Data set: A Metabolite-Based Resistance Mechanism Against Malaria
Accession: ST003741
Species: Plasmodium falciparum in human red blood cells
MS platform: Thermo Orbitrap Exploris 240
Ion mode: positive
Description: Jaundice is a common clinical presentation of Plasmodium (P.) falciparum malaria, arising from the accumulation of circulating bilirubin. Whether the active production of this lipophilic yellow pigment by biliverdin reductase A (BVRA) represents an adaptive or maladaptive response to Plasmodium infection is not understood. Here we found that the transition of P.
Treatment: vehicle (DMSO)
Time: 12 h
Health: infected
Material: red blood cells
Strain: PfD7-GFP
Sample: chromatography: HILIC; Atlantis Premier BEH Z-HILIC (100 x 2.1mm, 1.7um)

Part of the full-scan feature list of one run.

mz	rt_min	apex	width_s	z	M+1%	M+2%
171.1489	7.46	2.0e5	24	-	-	-
305.1476	7.46	1.4e5	4	-	-	-
184.1805	7.46	1.1e5	35	1	17	-
117.1384	7.46	6.3e4	34	-	-	-
368.2191	7.48	1.2e5	11	1	20	-
182.1648	7.48	9.7e4	21	-	-	-
112.0948	7.48	8.5e4	35	-	-	-
264.8440	7.48	7.1e4	5	-	-	-
258.8987	7.48	6.7e4	5	-	-	-
203.2226	7.49	5.1e5	6	1	10	-
146.1649	7.49	2.4e5	6	1	7	-
139.1227	7.49	2.2e5	70	1	11	-
230.1514	7.49	1.4e5	5	-	-	-
124.9221	7.49	9.7e4	4	-	-	-
189.0520	7.49	9.4e4	8	-	-	-
232.8102	7.49	8.7e4	4	-	-	-
103.0387	7.51	1.6e5	5	-	-	-
156.0419	7.51	7.6e4	17	-	-	-
163.1093	7.51	7.4e4	5	-	-	-
102.0911	7.51	6.4e4	6	-	-	-
277.1042	7.52	3.7e5	12	-	-	-
202.1434	7.52	1.2e5	7	-	-	-
321.1304	7.52	1.1e5	32	1	18	-
241.1624	7.52	6.6e4	38	-	-	-
289.1407	7.52	6.2e4	8	-	-	-
190.1434	7.54	9.8e4	6	-	-	-
241.1479	7.54	5.8e4	7	-	-	-
188.1009	7.55	3.0e5	8	1	4	-
165.0543	7.55	1.7e5	7	1	9	-
509.8759	7.55	7.5e4	14	-	-	-
365.1565	7.55	6.5e4	28	-	-	-
425.9148	7.57	1.4e5	14	-	-	-
257.9925	7.58	4.8e5	13	1	10	15
60.3037	7.58	8.1e4	5	-	-	-
132.1016	7.60	4.8e5	4	-	-	-
123.9274	7.60	1.6e5	5	-	-	-
530.2810	7.62	2.8e5	7	1	29	-
222.9402	7.62	2.1e5	6	-	-	-
260.8960	7.62	1.3e5	6	-	-	-
568.2367	7.62	1.2e5	7	1	32	-
290.8345	7.62	1.2e5	12	-	-	-
344.8572	7.62	8.3e4	6	-	-	-
124.9279	7.63	8.6e4	6	-	-	-
264.0126	7.63	7.2e4	13	-	-	-
300.0838	7.65	1.7e5	4	-	-	-
338.0397	7.65	8.2e4	4	-	-	-
192.1227	7.68	4.7e5	6	1	8	-
230.0785	7.68	1.9e5	5	-	-	-
341.9536	7.68	9.3e4	13	-	-	-
837.5933	7.69	1.5e5	15	1	73	-
86.0598	7.69	1.3e5	4	-	-	-
881.5737	7.69	1.1e5	12	-	-	-
144.1017	7.69	8.2e4	6	-	-	-
290.8315	7.69	7.7e4	5	-	-	-
81.9876	7.71	1.9e5	15	-	-	-
112.8955	7.71	1.4e5	32	-	-	-
261.1441	7.71	1.1e5	4	-	-	-
282.8154	7.71	8.3e4	29	-	-	-
182.0574	7.71	7.7e4	6	-	-	-
62.0599	7.71	7.0e4	8	-	-	-
880.0753	7.71	5.8e4	14	1	83	41
878.5746	7.72	4.0e5	13	1	45	95
714.6487	7.72	3.1e5	11	1	12	19
378.8040	7.72	2.9e5	9	-	-	-
86.0598	7.72	2.8e5	4	-	-	-
87.0438	7.72	2.8e5	6	-	-	-
798.6099	7.72	2.7e5	11	1	9	16
210.8817	7.72	2.6e5	10	-	-	-
60.3037	7.72	2.5e5	10	-	-	-
122.9274	7.72	1.8e5	7	-	-	-
166.9504	7.72	1.2e5	13	-	-	-
60.5257	7.72	9.5e4	10	-	-	-
214.0836	7.72	9.0e4	5	-	-	-
69.6328	7.72	8.7e4	9	-	-	-
72.7121	7.72	7.3e4	10	-	-	-
630.6874	7.74	4.4e5	10	1	7	16
123.9275	7.74	3.1e5	10	-	-	-
122.9219	7.74	2.6e5	10	-	-	-
79.0210	7.74	1.6e5	115	-	-	-
294.8488	7.74	1.5e5	9	-	-	-
280.8179	7.74	1.4e5	30	-	-	-
882.5713	7.74	1.3e5	14	1	13	-
292.8340	7.74	9.5e4	9	-	-	-
354.8158	7.74	8.5e4	31	-	-	-
122.9283	7.74	7.5e4	8	-	-	-
753.6322	7.74	5.9e4	11	1	59	-
122.9213	7.75	2.4e5	11	-	-	-
290.8551	7.75	2.0e5	8	-	-	-
836.5941	7.75	1.1e5	12	-	-	-
146.1648	7.79	1.2e5	3	-	-	-
195.1224	7.82	8.6e4	18	-	-	-
526.7563	7.83	2.1e5	9	1	8	41
694.6785	7.83	9.7e4	8	-	-	-
448.7403	7.83	6.2e4	28	-	-	-
778.6393	7.83	5.8e4	7	-	-	-
696.6766	7.83	5.7e4	7	-	-	-
442.7952	7.85	2.3e5	18	1	6	37
610.7173	7.85	1.5e5	8	-	-	-
156.0418	7.85	9.2e4	14	-	-	-
612.7153	7.85	7.7e4	8	-	-	-
233.0781	7.86	3.0e5	16	1	10	8
358.8340	7.86	2.1e5	30	-	-	-
189.0520	7.86	1.0e5	29	-	-	-
360.8320	7.86	6.1e4	22	-	-	-
146.1649	7.88	5.0e5	15	1	8	-
274.8728	7.88	4.6e5	31	-	-	-
190.9116	7.88	1.0e5	32	-	-	-
276.8708	7.88	1.0e5	20	-	-	-
200.0679	7.89	1.7e5	7	1	7	-
90.0547	7.89	1.5e5	51	-	-	-
118.0860	7.91	5.2e5	39	-	-	-
116.0703	7.91	3.9e5	42	-	-	-
182.0574	7.91	1.1e5	11	-	-	-
256.0811	7.91	1.0e5	9	-	-	-
270.8547	7.91	7.5e4	19	-	-	-
510.7823	7.91	6.6e4	11	-	-	-
104.1067	7.91	5.8e4	33	-	-	-
194.1171	7.92	4.2e5	12	-	-	-
368.2190	7.92	1.3e5	16	-	-	-
242.1576	7.95	8.9e4	27	-	-	-
426.8212	7.95	7.2e4	10	-	-	-
342.8600	7.95	7.1e4	9	-	-	-
616.1752	7.97	2.4e5	31	-	-	-
258.8989	7.97	1.1e5	13	-	-	-
264.8440	7.97	1.1e5	9	-	-	-
128.0703	7.99	6.2e4	40	-	-	-
171.1488	8.02	1.9e5	35	-	-	-
307.1431	8.03	2.1e5	24	-	-	-
306.1509	8.03	6.0e4	24	-	-	-
470.8107	8.05	4.8e5	5	-	-	-
511.8371	8.05	3.1e5	5	-	-	-
303.8832	8.05	2.1e5	5	-	-	-
535.8371	8.05	1.8e5	5	-	-	-
492.8154	8.05	1.8e5	5	-	-	-
487.8373	8.05	1.7e5	5	-	-	-
488.8213	8.05	1.3e5	5	-	-	-
512.8211	8.05	1.3e5	5	-	-	-
453.7832	8.05	1.1e5	5	-	-	-
468.8155	8.05	7.9e4	5	-	-	-
194.8544	8.06	1.2e5	7	-	-	-
232.8103	8.08	6.7e4	9	-	-	-
132.1016	8.12	5.4e5	11	-	-	-
203.2226	8.12	5.3e5	10	-	-	-
305.1476	8.14	4.8e5	13	-	-	-
113.1071	8.15	3.5e5	29	-	-	-
90.0911	8.15	9.3e4	40	-	-	-
88.0754	8.17	2.3e5	39	1	5	-
617.1786	8.17	8.8e4	32	-	-	-
260.1059	8.17	5.8e4	11	-	-	-
187.1073	8.18	4.4e5	14	1	9	-
117.1384	8.18	8.6e4	29	-	-	-
114.0911	8.23	1.0e5	32	-	-	-
195.1225	8.25	1.9e5	31	1	11	-
185.9830	8.25	1.5e5	30	1	8	-
186.9806	8.25	1.3e5	29	-	-	-
440.2495	8.25	9.1e4	24	-	-	-
300.2011	8.25	7.1e4	29	1	16	-
167.0125	8.25	5.8e4	29	-	-	-
184.9851	8.26	3.2e5	29	-	-	-
115.1227	8.26	2.9e5	29	-	-	-
284.2062	8.26	5.7e4	19	-	-	-
184.1804	8.28	1.5e5	30	-	-	-
100.1118	8.28	1.2e5	32	-	-	-
240.1801	8.28	6.3e4	20	-	-	-
194.1172	8.29	3.8e5	5	-	-	-
130.1587	8.29	2.8e5	33	-	-	-
239.1485	8.29	1.9e5	30	-	-	-
182.1648	8.29	1.2e5	31	1	14	-
375.3210	8.29	9.6e4	4	-	-	-
143.1540	8.29	8.9e4	31	-	-	-
157.1332	8.29	6.1e4	31	-	-	-
228.1954	8.29	5.9e4	30	-	-	-
112.8955	8.31	1.5e5	5	-	-	-
96.9215	8.31	1.1e5	5	-	-	-
310.1392	8.31	1.0e5	11	1	14	-
217.1042	8.31	9.5e4	14	-	-	-
172.1329	8.31	7.9e4	34	-	-	-
261.1304	8.31	7.8e4	4	-	-	-
256.1750	8.31	7.8e4	30	-	-	-
261.1440	8.31	7.1e4	14	1	12	-
170.1172	8.31	6.0e4	26	-	-	-
733.9948	8.32	1.2e5	6	-	-	-
731.9977	8.32	1.1e5	5	-	-	-
735.9919	8.32	1.0e5	6	-	-	-
160.0965	8.32	6.1e4	20	-	-	-
168.0685	8.32	5.9e4	33	-	-	-
285.0465	8.37	3.4e5	6	-	-	-
338.0496	8.37	2.4e5	6	-	-	-
287.0435	8.37	2.3e5	6	-	-	-
283.0494	8.37	2.0e5	6	-	-	-
340.0466	8.37	2.0e5	6	-	-	-
177.0431	8.37	1.9e5	6	-	-	-
179.0402	8.37	1.8e5	6	-	-	-
707.0743	8.37	1.5e5	6	1	7	-
552.0591	8.37	1.2e5	6	-	-	-
336.0526	8.37	1.2e5	6	-	-	-
553.0577	8.37	1.0e5	6	-	-	-
551.0606	8.37	9.5e4	5	-	-	-
721.0536	8.37	9.2e4	6	-	-	-
554.0561	8.37	9.0e4	6	-	-	-
